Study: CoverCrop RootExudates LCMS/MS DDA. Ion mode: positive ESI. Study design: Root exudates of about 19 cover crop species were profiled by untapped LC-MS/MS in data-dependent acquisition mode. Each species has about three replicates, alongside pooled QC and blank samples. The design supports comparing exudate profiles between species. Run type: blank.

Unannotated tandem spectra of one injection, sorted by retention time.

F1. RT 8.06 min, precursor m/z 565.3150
peak_mz  rel_int
152.091  87
159.119  66
165.097  89
181.089  100
193.080  75
207.066  70
233.122  94
237.111  82
275.155  70
295.151  68
315.173  68
321.211  75
358.257  66
377.230  99
393.223  99
422.111  67
435.259  78
447.272  85
469.232  68
547.203  67
547.323  98
548.209  74

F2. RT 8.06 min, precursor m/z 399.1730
peak_mz  rel_int
105.073  6
122.072  5
123.039  5
151.118  5
189.059  7
207.065  8
207.094  5
214.101  11
253.072  5
267.119  5
271.076  9
271.094  6
281.137  17
283.114  23
297.134  6
327.141  100
328.142  8
328.159  16
341.220  8
343.139  30
351.188  4
372.270  6

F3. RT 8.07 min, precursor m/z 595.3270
peak_mz  rel_int
115.079  54
137.057  52
219.136  49
227.112  100
251.133  63
265.146  85
278.067  54
325.163  83
349.159  68
351.208  66
367.195  58
381.185  69
423.236  65
463.284  54
465.273  67
481.234  57
507.305  53
519.316  51
549.277  48
577.220  100
577.337  70
578.351  49

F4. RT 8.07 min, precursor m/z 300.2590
peak_mz  rel_int
72.086  2
93.072  2
95.051  1
100.076  100
101.081  2
107.092  2
123.085  3
132.012  2
133.023  2
181.103  1
199.119  4
199.163  2
201.095  2
205.126  2
233.114  3
238.265  5
243.035  2
243.076  3
252.288  3
282.276  14
284.074  4
284.086  3

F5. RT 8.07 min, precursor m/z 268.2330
peak_mz  rel_int
55.056  20
67.056  22
71.085  32
81.074  88
85.101  21
91.060  32
95.086  100
96.088  20
109.069  20
109.100  36
111.078  21
121.102  30
123.121  63
129.084  20
133.098  31
137.132  45
145.105  40
151.149  20
171.081  21
197.060  20
237.071  24
249.178  25

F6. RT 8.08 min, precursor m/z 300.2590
peak_mz  rel_int
91.052  4
93.072  3
100.076  100
101.076  11
104.075  4
107.092  4
117.069  2
119.087  4
121.102  5
123.122  3
132.095  4
156.055  3
157.064  2
172.120  2
239.076  2
239.089  2
241.129  6
244.190  7
250.986  4
282.278  23
283.279  6
300.262  5

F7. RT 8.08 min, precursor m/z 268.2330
peak_mz  rel_int
58.067  18
71.085  46
81.071  56
85.103  34
91.057  31
95.084  48
97.108  33
106.086  16
109.100  100
111.037  17
111.116  19
121.105  37
123.121  51
131.887  24
149.151  20
156.096  28
181.054  18
184.116  16
211.205  18
238.091  14
250.102  16
252.101  19

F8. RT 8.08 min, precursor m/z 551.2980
peak_mz  rel_int
123.042  73
141.098  45
211.098  46
235.119  80
251.091  51
265.114  48
268.134  47
276.731  64
303.139  62
304.164  45
307.155  45
309.215  45
317.215  93
345.179  46
377.237  60
392.229  49
409.226  54
434.277  57
479.337  48
491.300  100
492.231  51
493.683  45

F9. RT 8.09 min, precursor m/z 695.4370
peak_mz  rel_int
103.044  34
146.073  68
155.112  75
198.135  100
201.169  37
215.167  40
239.138  46
265.103  38
278.148  50
288.164  35
369.187  60
382.229  35
395.197  36
395.255  51
396.278  53
447.269  37
452.716  85
537.905  36
616.400  40
659.327  36
678.263  50
684.382  45

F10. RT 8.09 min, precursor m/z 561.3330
peak_mz  rel_int
79.054  45
161.106  47
228.099  40
253.148  48
265.107  83
279.219  56
293.193  41
305.687  100
309.143  52
351.225  41
361.218  43
364.101  44
386.734  53
461.332  89
479.206  58
487.231  43
501.251  43
503.282  40
503.956  43
521.363  59
539.287  56
543.339  57

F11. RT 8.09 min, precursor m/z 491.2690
peak_mz  rel_int
105.071  5
122.109  9
134.109  5
138.098  6
157.070  5
235.141  9
238.146  7
266.145  5
277.143  7
292.184  7
309.138  7
317.187  5
320.193  8
321.172  5
333.205  7
377.190  7
429.302  6
431.245  11
431.291  5
433.259  7
450.205  5
491.263  100

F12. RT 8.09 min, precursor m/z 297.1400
peak_mz  rel_int
85.065  8
95.093  9
105.070  12
107.085  19
109.100  10
111.050  13
119.082  12
121.099  12
123.110  7
126.035  12
127.999  10
131.091  9
135.083  22
135.116  17
149.134  15
159.116  29
173.016  8
177.128  100
205.123  94
206.122  8
211.063  8
216.105  16

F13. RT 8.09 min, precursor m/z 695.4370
peak_mz  rel_int
123.083  74
183.066  49
237.114  96
307.271  82
339.151  57
351.226  50
367.203  58
379.133  100
409.238  53
425.296  61
434.148  47
442.336  65
455.259  49
457.319  74
504.258  47
581.784  47
601.266  60
604.776  51
635.339  57
635.403  79
637.430  94
687.313  61

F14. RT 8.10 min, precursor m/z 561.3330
peak_mz  rel_int
99.047  46
132.051  66
161.105  42
179.116  39
231.215  68
261.191  51
295.167  63
295.182  41
305.099  41
319.181  38
329.166  44
347.109  43
347.174  44
361.209  49
362.980  42
372.219  51
385.824  48
416.493  69
431.243  41
433.089  100
442.968  48
446.301  45

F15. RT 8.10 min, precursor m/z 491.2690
peak_mz  rel_int
168.083  15
207.064  8
277.139  8
307.189  9
317.166  8
319.184  38
321.202  13
321.220  8
333.210  16
365.199  8
374.236  11
377.238  11
403.287  7
405.197  9
409.226  10
433.257  11
433.285  8
451.154  13
473.282  22
474.370  11
482.759  9
491.264  100

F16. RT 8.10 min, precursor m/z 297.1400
peak_mz  rel_int
81.074  6
91.054  5
95.087  10
109.101  11
121.104  18
131.085  6
132.074  10
145.102  5
147.055  8
147.123  12
149.131  7
157.106  9
159.122  12
171.121  6
177.130  100
178.131  12
193.097  6
198.103  8
205.126  29
206.125  5
222.141  10
237.174  8

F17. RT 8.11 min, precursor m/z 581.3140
peak_mz  rel_int
123.043  56
137.060  94
172.143  59
195.097  100
237.116  66
253.147  92
277.139  91
285.149  71
291.164  88
309.175  76
317.175  77
350.693  80
364.114  60
367.056  71
393.235  82
409.221  81
409.248  65
423.044  71
452.304  57
469.307  81
491.331  64
527.173  58

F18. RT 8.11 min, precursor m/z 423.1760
peak_mz  rel_int
97.071  39
108.065  29
119.085  30
121.104  29
123.046  31
123.079  30
123.088  41
137.057  27
161.105  28
195.104  27
232.153  42
235.133  33
265.086  100
275.164  32
277.177  28
295.157  39
335.212  59
349.255  33
359.252  36
361.274  68
365.230  44
405.259  75

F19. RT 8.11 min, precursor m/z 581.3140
peak_mz  rel_int
195.100  8
233.184  9
239.135  6
256.171  8
295.159  6
303.202  8
334.153  6
337.184  9
367.110  7
367.213  16
379.294  9
383.254  10
396.297  6
407.248  23
409.229  11
423.320  7
440.260  11
449.255  8
463.296  7
521.329  8
564.319  9
581.311  100

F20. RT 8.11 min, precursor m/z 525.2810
peak_mz  rel_int
123.042  16
140.094  22
155.121  21
164.118  16
195.105  17
228.152  16
237.113  20
237.150  17
253.144  23
255.127  19
281.175  17
293.171  24
305.217  22
349.277  16
371.249  17
393.225  48
443.179  16
451.266  18
465.279  23
466.287  16
508.294  18
525.276  100

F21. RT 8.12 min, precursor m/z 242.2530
peak_mz  rel_int
69.075  87
93.074  84
95.087  69
109.099  40
109.109  32
116.077  34
142.055  35
144.953  40
160.080  39
180.096  30
182.101  48
183.119  41
186.131  36
196.085  65
197.067  41
197.117  41
198.094  40
200.114  100
201.107  42
212.109  83
227.126  36
227.136  43

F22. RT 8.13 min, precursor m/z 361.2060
peak_mz  rel_int
73.083  32
95.085  38
107.083  51
121.109  91
122.104  52
123.082  39
123.121  40
134.097  39
137.090  33
149.115  46
149.132  34
210.137  36
219.138  57
258.145  36
261.156  58
263.101  42
287.130  38
301.225  36
303.191  73
312.027  40
321.219  71
361.208  100

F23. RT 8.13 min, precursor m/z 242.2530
peak_mz  rel_int
79.056  26
81.061  19
91.057  31
99.042  32
132.079  20
157.110  64
158.102  24
161.012  40
171.114  25
181.091  36
182.095  28
185.116  21
187.112  44
193.038  25
199.099  38
200.107  100
200.123  25
212.106  58
213.114  34
214.124  98
226.124  31
227.136  24

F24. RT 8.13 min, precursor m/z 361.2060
peak_mz  rel_int
83.049  35
91.059  30
93.074  47
105.068  70
119.088  50
121.104  50
122.030  28
123.082  40
149.128  30
153.083  39
157.097  35
171.117  28
173.133  37
203.108  45
219.104  34
219.141  31
243.195  51
262.111  54
303.196  100
304.190  52
305.207  39
321.184  36

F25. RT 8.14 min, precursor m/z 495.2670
peak_mz  rel_int
101.066  48
111.082  49
115.074  70
153.050  70
165.086  50
195.099  77
221.142  60
251.119  94
255.123  56
267.115  83
283.160  67
323.184  70
381.188  49
396.099  50
407.263  89
416.285  69
435.260  57
435.305  100
437.269  52
454.255  54
455.233  57
477.315  83

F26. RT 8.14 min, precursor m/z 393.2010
peak_mz  rel_int
95.086  12
123.040  28
123.085  13
133.102  19
137.057  19
163.072  38
173.140  12
181.085  14
203.098  12
203.110  39
221.116  47
221.148  12
235.133  13
261.143  43
261.155  30
279.157  100
305.205  14
333.207  26
335.216  17
335.227  13
375.205  20
375.223  13

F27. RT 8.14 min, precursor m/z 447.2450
peak_mz  rel_int
107.086  10
119.087  12
133.100  8
207.138  11
219.142  15
291.155  10
321.174  12
333.164  16
359.259  18
360.240  11
360.255  10
387.231  9
389.206  10
389.226  19
401.280  15
411.159  27
429.256  17
429.274  14
430.174  13
430.306  15
431.290  11
447.246  100

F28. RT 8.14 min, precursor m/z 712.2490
peak_mz  rel_int
149.025  12
150.031  1
207.065  32
208.071  2
265.109  100
266.109  8
323.141  1
323.151  2
363.165  2
366.212  1
377.224  2
413.114  1
413.128  3
439.253  4
441.470  1
450.276  1
471.153  2
471.172  3
531.739  1
537.358  2
677.232  1
679.834  1

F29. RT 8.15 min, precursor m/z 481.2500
peak_mz  rel_int
131.095  21
135.118  23
181.082  31
195.106  22
221.119  30
235.135  21
237.107  37
237.131  27
249.147  25
265.106  22
325.165  28
333.236  20
335.182  25
393.280  20
409.277  28
421.252  78
422.250  19
422.264  23
463.199  21
463.236  29
463.319  20
481.247  100

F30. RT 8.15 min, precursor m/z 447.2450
peak_mz  rel_int
91.058  45
119.090  87
121.103  42
163.040  100
163.053  49
217.080  47
217.118  47
221.125  48
251.124  89
293.138  99
293.187  44
309.125  44
309.164  66
359.259  75
360.239  37
387.213  69
389.190  47
389.235  84
402.177  51
407.202  50
429.166  42
429.262  64

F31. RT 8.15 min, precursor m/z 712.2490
peak_mz  rel_int
149.022  10
180.148  1
207.066  31
208.070  2
265.108  100
266.109  8
266.120  5
309.181  1
343.141  1
343.202  1
413.118  4
438.340  2
452.311  3
458.288  2
471.161  5
471.183  2
525.303  2
527.355  2
589.315  1
654.266  2
691.396  2
695.456  2

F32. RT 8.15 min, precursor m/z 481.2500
peak_mz  rel_int
101.063  29
121.071  26
139.072  22
151.122  29
183.061  34
193.087  41
221.122  22
223.104  33
235.179  25
249.150  33
253.046  21
267.093  23
267.169  28
268.127  21
309.169  23
325.171  41
351.177  23
365.205  24
421.253  26
445.222  35
463.314  43
481.245  100

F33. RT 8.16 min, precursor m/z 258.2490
peak_mz  rel_int
58.065  65
59.070  11
62.064  8
77.038  5
90.031  5
109.054  5
114.126  6
128.145  5
143.086  14
148.116  8
159.084  6
160.093  4
161.133  8
166.990  4
185.070  5
189.155  6
199.111  5
213.065  8
240.176  5
240.271  100
241.271  7
241.284  6

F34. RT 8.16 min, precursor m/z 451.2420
peak_mz  rel_int
121.099  18
123.047  15
163.075  22
195.102  16
219.131  22
219.143  19
221.114  21
251.186  23
263.162  17
279.155  31
279.167  22
293.172  19
307.226  17
319.187  25
333.204  14
335.186  14
377.222  15
391.245  100
393.225  12
411.227  20
433.292  33
451.235  68

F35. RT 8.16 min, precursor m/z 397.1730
peak_mz  rel_int
100.075  19
107.086  19
111.045  22
123.079  10
128.071  33
128.080  11
135.122  13
153.133  25
181.097  9
182.155  43
209.121  12
210.148  100
210.160  28
223.093  19
225.157  12
277.136  17
280.191  23
316.243  11
321.150  13
327.167  9
361.250  10
379.170  13

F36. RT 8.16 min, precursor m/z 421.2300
peak_mz  rel_int
123.088  32
137.093  32
149.027  48
195.100  39
199.073  62
223.098  57
249.111  91
279.119  41
287.174  49
299.249  34
317.192  47
333.209  38
333.237  100
334.248  32
348.316  33
359.255  47
361.201  97
362.196  34
363.239  66
363.258  49
375.261  36
403.249  95

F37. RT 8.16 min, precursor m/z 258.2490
peak_mz  rel_int
58.063  26
58.066  49
62.062  22
93.068  8
105.070  10
107.088  13
112.994  8
116.958  13
123.078  14
129.082  25
131.091  10
135.081  10
135.121  11
153.093  8
156.040  7
159.116  21
174.054  8
194.109  7
201.118  10
207.101  9
240.269  100
240.283  28

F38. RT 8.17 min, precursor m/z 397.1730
peak_mz  rel_int
83.088  9
101.064  9
110.056  7
110.061  9
111.042  27
111.047  16
119.087  8
123.119  8
128.069  34
128.077  11
129.056  10
152.148  14
153.127  10
171.136  9
182.158  41
187.111  10
210.150  100
251.137  8
280.183  11
327.140  11
339.206  8
357.204  11

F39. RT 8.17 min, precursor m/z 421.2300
peak_mz  rel_int
111.087  40
137.097  37
223.101  52
238.118  46
251.139  40
273.182  38
275.156  39
277.183  33
303.684  37
317.187  41
319.191  33
333.246  88
333.285  30
361.199  100
361.224  57
363.255  54
375.248  36
381.212  44
403.243  98
403.277  33
404.223  33
404.252  41

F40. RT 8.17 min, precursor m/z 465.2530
peak_mz  rel_int
111.095  14
123.044  21
219.142  12
236.141  13
251.123  14
261.155  14
263.174  15
293.145  19
319.191  64
321.203  13
333.201  13
351.226  15
365.242  13
377.228  100
377.243  38
378.241  17
385.188  15
391.236  23
405.226  18
405.258  28
407.173  21
407.271  13

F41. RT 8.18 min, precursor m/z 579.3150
peak_mz  rel_int
123.044  5
191.079  10
237.110  7
253.140  8
255.123  6
267.112  6
292.178  5
309.172  7
311.192  5
319.196  7
323.191  6
325.164  6
391.228  6
395.225  6
461.299  6
491.296  9
491.343  7
519.290  7
520.351  8
561.231  21
562.221  7
579.307  100

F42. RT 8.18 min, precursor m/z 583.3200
peak_mz  rel_int
112.059  17
123.042  14
135.127  17
138.069  18
166.090  12
179.105  15
253.139  12
281.191  25
295.147  20
301.149  16
328.158  19
337.205  20
351.212  18
353.246  16
377.380  17
416.067  18
423.283  15
449.302  12
522.362  18
523.330  17
549.314  13
583.321  100

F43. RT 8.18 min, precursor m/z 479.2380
peak_mz  rel_int
109.101  28
177.093  33
203.112  22
207.102  32
235.134  54
279.158  25
291.172  19
293.185  28
307.151  22
351.178  21
367.078  22
368.140  20
379.181  26
391.286  100
395.218  24
419.244  100
419.275  23
420.252  33
421.211  22
439.160  19
440.164  20
461.283  39

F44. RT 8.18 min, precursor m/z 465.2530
peak_mz  rel_int
123.082  18
177.096  16
195.100  19
237.112  15
239.167  17
251.121  13
253.148  19
261.145  21
275.170  19
293.133  34
304.715  16
319.192  100
377.224  24
377.241  21
378.238  30
391.209  17
403.325  17
405.229  14
405.262  49
406.239  17
406.270  21
425.188  16

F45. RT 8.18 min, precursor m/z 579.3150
peak_mz  rel_int
212.109  74
223.100  59
261.106  34
305.160  60
329.137  38
349.195  44
349.209  49
405.223  48
407.241  45
425.257  52
457.977  45
491.272  35
491.303  100
505.265  37
508.356  38
519.278  91
520.317  34
561.225  95
561.331  43
561.359  36
562.230  84
563.174  44

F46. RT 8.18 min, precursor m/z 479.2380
peak_mz  rel_int
105.071  71
123.115  26
181.086  23
221.117  34
235.134  26
257.206  41
269.154  27
275.160  23
281.145  28
291.199  37
295.157  42
307.155  33
309.174  25
309.207  33
365.236  23
391.273  26
405.224  64
417.297  49
420.218  29
426.219  27
439.145  24
461.298  100

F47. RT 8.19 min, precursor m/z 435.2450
peak_mz  rel_int
159.119  23
181.034  28
181.083  39
205.091  26
257.969  23
263.165  75
263.177  30
312.295  25
336.236  33
347.262  33
361.234  31
362.255  30
373.274  32
375.204  26
375.219  70
375.248  68
375.266  27
377.188  30
377.237  100
377.256  40
377.273  37
417.267  72

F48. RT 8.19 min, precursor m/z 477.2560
peak_mz  rel_int
111.081  41
121.101  71
123.038  53
209.084  41
223.174  62
237.112  46
245.159  59
275.170  49
275.209  53
277.183  53
293.132  83
305.151  40
321.162  45
361.251  45
373.253  64
389.232  65
415.281  82
417.265  67
419.276  43
459.253  59
459.275  100
460.345  41

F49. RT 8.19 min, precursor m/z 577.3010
peak_mz  rel_int
124.104  7
179.105  7
235.092  8
249.111  7
321.204  8
335.166  12
359.239  6
389.201  7
391.213  8
394.041  7
424.140  8
468.171  6
497.345  6
517.263  9
518.280  8
519.290  7
522.809  12
537.221  9
559.294  6
560.220  6
561.230  11
577.301  100

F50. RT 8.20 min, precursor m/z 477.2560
peak_mz  rel_int
123.045  42
161.135  32
193.087  49
249.106  45
250.153  41
265.106  32
275.134  35
275.166  34
307.202  45
389.264  79
413.049  42
417.246  83
418.160  34
419.288  35
420.210  33
433.295  65
437.201  39
437.225  47
441.279  100
442.329  32
459.294  49
460.272  45

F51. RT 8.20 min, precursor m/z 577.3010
peak_mz  rel_int
97.069  45
123.086  56
207.150  34
247.058  34
275.125  33
275.162  40
279.173  52
303.213  43
309.130  33
335.195  34
339.144  37
353.109  36
373.739  40
379.254  37
389.228  31
391.217  36
405.260  34
414.047  32
430.143  44
477.250  35
517.292  100
559.339  69

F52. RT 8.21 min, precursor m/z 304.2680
peak_mz  rel_int
58.065  4
91.055  100
92.058  6
123.083  1
133.100  1
148.041  1
212.238  70
213.241  5

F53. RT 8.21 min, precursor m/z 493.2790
peak_mz  rel_int
93.075  10
199.113  9
223.101  11
237.118  10
254.172  9
263.158  9
269.141  12
277.182  11
281.138  8
321.171  10
321.213  18
361.236  9
380.277  13
410.301  9
432.348  8
433.283  14
435.276  25
449.330  11
453.274  11
457.210  16
475.282  14
493.280  100

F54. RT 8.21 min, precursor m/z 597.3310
peak_mz  rel_int
123.047  61
123.080  34
129.017  37
163.079  48
195.095  58
195.105  38
207.063  42
211.095  38
221.114  34
341.198  45
365.225  46
367.241  100
413.193  59
425.217  59
447.348  39
506.451  82
509.289  35
536.373  34
537.332  37
538.359  99
579.351  52
580.327  66

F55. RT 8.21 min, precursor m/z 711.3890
peak_mz  rel_int
112.084  7
149.022  5
207.069  15
210.127  5
235.134  5
265.110  100
277.917  5
295.147  8
307.182  5
411.204  12
414.118  6
435.246  7
493.775  6
555.283  5
565.314  6
619.168  6
636.835  6
637.288  10
639.144  5
676.407  5
695.343  6
711.382  28

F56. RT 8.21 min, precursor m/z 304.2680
peak_mz  rel_int
58.066  4
91.054  100
92.058  6
212.239  87
213.240  8
213.253  1

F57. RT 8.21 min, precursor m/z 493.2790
peak_mz  rel_int
167.107  8
195.105  7
205.054  8
223.093  9
246.156  7
265.164  7
279.157  9
312.132  8
321.205  8
373.249  13
395.249  8
405.329  7
419.165  7
431.283  7
433.270  7
433.290  9
433.303  9
434.254  12
447.290  9
452.223  7
475.267  13
493.272  100

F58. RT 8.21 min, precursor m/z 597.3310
peak_mz  rel_int
119.085  9
123.039  13
181.088  15
184.073  8
267.144  9
269.143  11
277.138  8
293.135  11
295.145  8
305.269  11
331.693  10
351.181  9
353.240  8
372.218  9
409.270  8
422.190  8
437.247  8
451.291  19
468.292  8
509.275  9
553.336  9
597.331  100

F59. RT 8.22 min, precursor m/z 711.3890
peak_mz  rel_int
124.090  8
167.108  11
195.101  13
207.065  26
247.135  8
265.108  100
265.175  9
266.113  10
309.165  7
353.202  11
425.239  8
553.226  10
562.303  15
575.859  10
578.358  10
584.799  10
623.309  10
634.386  8
651.332  10
654.406  10
671.233  16
711.379  44

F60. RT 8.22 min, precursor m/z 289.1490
peak_mz  rel_int
121.105  1
135.119  1
137.097  2
145.099  6
156.097  1
159.125  2
161.103  2
169.106  1
173.062  1
173.097  10
174.099  2
197.139  1
201.094  5
201.159  1
207.126  1
213.125  2
228.149  4
241.122  2
243.175  100
244.178  16
271.170  10
272.177  2
